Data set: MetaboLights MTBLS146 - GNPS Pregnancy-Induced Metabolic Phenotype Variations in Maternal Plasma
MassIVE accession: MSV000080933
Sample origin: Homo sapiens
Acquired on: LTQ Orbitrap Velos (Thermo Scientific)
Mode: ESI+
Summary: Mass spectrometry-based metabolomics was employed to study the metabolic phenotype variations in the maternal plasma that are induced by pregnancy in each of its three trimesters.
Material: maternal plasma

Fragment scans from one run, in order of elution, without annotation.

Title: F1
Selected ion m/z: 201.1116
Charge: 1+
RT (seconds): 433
m/z | intensité
--- | ---
111.1315 | 29
129.1013 | 99
147.1559 | 6
155.0683 | 2
165.1925 | 3
169.0993 | 2
183.1368 | 100

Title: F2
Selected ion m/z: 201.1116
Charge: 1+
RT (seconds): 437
m/z | intensité
--- | ---
101.0984 | 4
111.0702 | 30
129.0744 | 100
147.0792 | 9
155.0352 | 3
165.0470 | 3
183.0902 | 100

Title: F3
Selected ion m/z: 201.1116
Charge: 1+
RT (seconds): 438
m/z | intensité
--- | ---
111.0845 | 31
129.0782 | 100
147.0712 | 8
155.0203 | 3
165.0819 | 2
183.0894 | 98

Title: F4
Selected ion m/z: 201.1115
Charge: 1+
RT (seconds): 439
m/z | intensité
--- | ---
101.0860 | 5
111.0895 | 32
129.0760 | 100
147.0413 | 7
153.1198 | 2
155.0618 | 2
165.1084 | 2
183.1189 | 98

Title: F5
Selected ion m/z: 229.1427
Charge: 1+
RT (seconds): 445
m/z | intensité
--- | ---
83.0894 | 5
111.0705 | 7
129.1007 | 36
141.0658 | 4
142.1575 | 3
147.0661 | 47
193.1064 | 14
211.1099 | 100

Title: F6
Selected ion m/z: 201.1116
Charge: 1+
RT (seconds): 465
m/z | intensité
--- | ---
101.1182 | 4
111.0942 | 28
129.0844 | 98
147.0983 | 7
155.0628 | 5
165.2070 | 2
169.1375 | 3
173.1121 | 3
183.1278 | 100

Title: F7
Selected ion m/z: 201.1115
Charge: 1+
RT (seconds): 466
m/z | intensité
--- | ---
101.0765 | 4
111.0822 | 31
129.0848 | 99
147.0788 | 8
155.0091 | 5
157.0363 | 2
165.0383 | 3
168.9929 | 3
183.0670 | 100

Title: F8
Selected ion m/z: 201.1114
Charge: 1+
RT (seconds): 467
m/z | intensité
--- | ---
101.1197 | 3
111.1070 | 28
129.0844 | 98
147.0804 | 7
155.0700 | 6
165.2168 | 4
169.0756 | 3
183.0975 | 100

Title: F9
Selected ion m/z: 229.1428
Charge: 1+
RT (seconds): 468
m/z | intensité
--- | ---
111.1351 | 7
129.1012 | 37
141.0952 | 4
147.1157 | 44
193.0988 | 12
211.1666 | 100

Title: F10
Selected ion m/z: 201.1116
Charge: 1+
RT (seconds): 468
m/z | intensité
--- | ---
111.0988 | 27
129.0940 | 97
147.1068 | 7
155.0313 | 7
169.0381 | 3
173.1203 | 2
183.1221 | 100

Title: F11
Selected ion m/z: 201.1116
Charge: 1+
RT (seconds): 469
m/z | intensité
--- | ---
101.1200 | 4
111.0928 | 27
129.0894 | 95
147.0940 | 7
155.1218 | 6
165.1384 | 3
169.0431 | 3
173.0992 | 2
183.0859 | 100

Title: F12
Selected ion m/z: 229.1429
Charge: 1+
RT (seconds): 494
m/z | intensité
--- | ---
111.1436 | 7
129.1017 | 37
141.1188 | 5
147.0906 | 43
183.1894 | 3
193.1462 | 12
197.1478 | 4
211.1646 | 100

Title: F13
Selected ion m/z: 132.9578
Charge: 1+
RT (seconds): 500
m/z | intensité
--- | ---
87.0939 | 24
88.0780 | 8
89.0112 | 100
90.0782 | 4
97.0502 | 4
101.0526 | 53
105.1039 | 20
115.0958 | 9

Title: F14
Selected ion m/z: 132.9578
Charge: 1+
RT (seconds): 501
m/z | intensité
--- | ---
88.1187 | 12
89.0307 | 100
90.0938 | 4
101.0648 | 60
105.1129 | 19
115.1537 | 7

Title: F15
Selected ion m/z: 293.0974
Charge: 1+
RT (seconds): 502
m/z | intensité
--- | ---
114.1406 | 3
132.1485 | 100
134.1436 | 3
193.0797 | 4
247.1234 | 60
249.0531 | 3
261.1661 | 2
275.1673 | 4

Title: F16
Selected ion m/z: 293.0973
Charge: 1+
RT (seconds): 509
m/z | intensité
--- | ---
134.1601 | 5
247.1602 | 100
248.0854 | 2
249.1058 | 6
261.1804 | 4
275.2525 | 9

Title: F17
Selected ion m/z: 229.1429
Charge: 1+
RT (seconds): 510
m/z | intensité
--- | ---
83.1045 | 5
111.0705 | 7
129.1003 | 40
141.0853 | 4
145.0103 | 5
147.0744 | 41
185.0701 | 6
193.1888 | 12
199.0515 | 11
211.1548 | 100

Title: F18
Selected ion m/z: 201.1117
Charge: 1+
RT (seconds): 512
m/z | intensité
--- | ---
101.0887 | 4
111.1000 | 30
129.0785 | 88
147.0683 | 6
155.0540 | 24
157.1069 | 4
169.0588 | 6
170.9583 | 10
173.0892 | 4
183.1008 | 100

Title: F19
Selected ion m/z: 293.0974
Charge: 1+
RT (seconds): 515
m/z | intensité
--- | ---
132.1576 | 100
134.1295 | 3
247.1469 | 59
249.1171 | 3
261.1772 | 3
275.1910 | 6

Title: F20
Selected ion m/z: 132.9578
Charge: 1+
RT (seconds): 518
m/z | intensité
--- | ---
87.0899 | 21
88.0831 | 8
89.0106 | 100
90.0405 | 3
97.1220 | 2
101.0566 | 64
105.1452 | 21
115.0936 | 8

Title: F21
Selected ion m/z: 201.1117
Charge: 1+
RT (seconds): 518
m/z | intensité
--- | ---
101.1230 | 4
111.0912 | 27
129.0476 | 90
147.0423 | 6
155.0399 | 21
165.1310 | 3
169.0388 | 6
170.9844 | 8
173.1052 | 4
183.0910 | 100

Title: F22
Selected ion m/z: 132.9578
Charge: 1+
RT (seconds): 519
m/z | intensité
--- | ---
87.0458 | 22
88.0262 | 10
88.9361 | 100
90.0927 | 5
101.0137 | 61
115.0728 | 6

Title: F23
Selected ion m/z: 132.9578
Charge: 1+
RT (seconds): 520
m/z | intensité
--- | ---
87.1115 | 25
88.0744 | 9
89.0008 | 100
91.1072 | 2
101.0772 | 68
105.1178 | 25
115.0925 | 7

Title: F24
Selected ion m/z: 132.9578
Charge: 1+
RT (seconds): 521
m/z | intensité
--- | ---
86.0847 | 23
87.0682 | 22
88.1006 | 10
88.9727 | 100
90.0446 | 6
91.0623 | 3
101.0134 | 66
105.0667 | 21
115.0307 | 10
119.0748 | 2

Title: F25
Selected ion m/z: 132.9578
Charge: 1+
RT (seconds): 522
m/z | intensité
--- | ---
86.1225 | 19
87.0532 | 19
88.0402 | 8
88.9595 | 100
90.0383 | 5
91.0983 | 3
101.0631 | 61
105.0786 | 19
115.0839 | 5
119.1521 | 3

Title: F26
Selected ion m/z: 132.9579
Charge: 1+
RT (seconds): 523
m/z | intensité
--- | ---
87.0958 | 19
88.0434 | 8
88.9975 | 100
90.1150 | 4
91.1253 | 4
101.0372 | 65
105.0909 | 21
115.0960 | 7
116.0677 | 3
119.0895 | 2

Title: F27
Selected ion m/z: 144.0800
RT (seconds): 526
m/z | intensité
--- | ---
85.0008 | 8
99.1204 | 23
100.0643 | 8
100.9791 | 19
102.1104 | 16
112.0930 | 100
117.1334 | 76
126.0594 | 44
127.0460 | 38
128.0465 | 9

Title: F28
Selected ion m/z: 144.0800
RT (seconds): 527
m/z | intensité
--- | ---
84.1121 | 47
99.1244 | 27
100.1310 | 24
101.1094 | 22
111.0767 | 10
112.1353 | 100
116.1168 | 42
118.1228 | 21
126.0792 | 30
127.1499 | 55

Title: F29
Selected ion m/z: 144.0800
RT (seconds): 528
m/z | intensité
--- | ---
88.0676 | 10
98.0930 | 42
100.9642 | 11
112.1360 | 43
113.9862 | 6
116.0259 | 22
117.0782 | 100
126.1540 | 16
127.1487 | 35
128.1131 | 6

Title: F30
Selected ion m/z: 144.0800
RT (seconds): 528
m/z | intensité
--- | ---
68.0231 | 4
86.1075 | 4
88.0917 | 14
99.1291 | 31
100.1000 | 26
101.1162 | 16
112.1418 | 100
114.1115 | 4
126.1455 | 28
127.1234 | 67
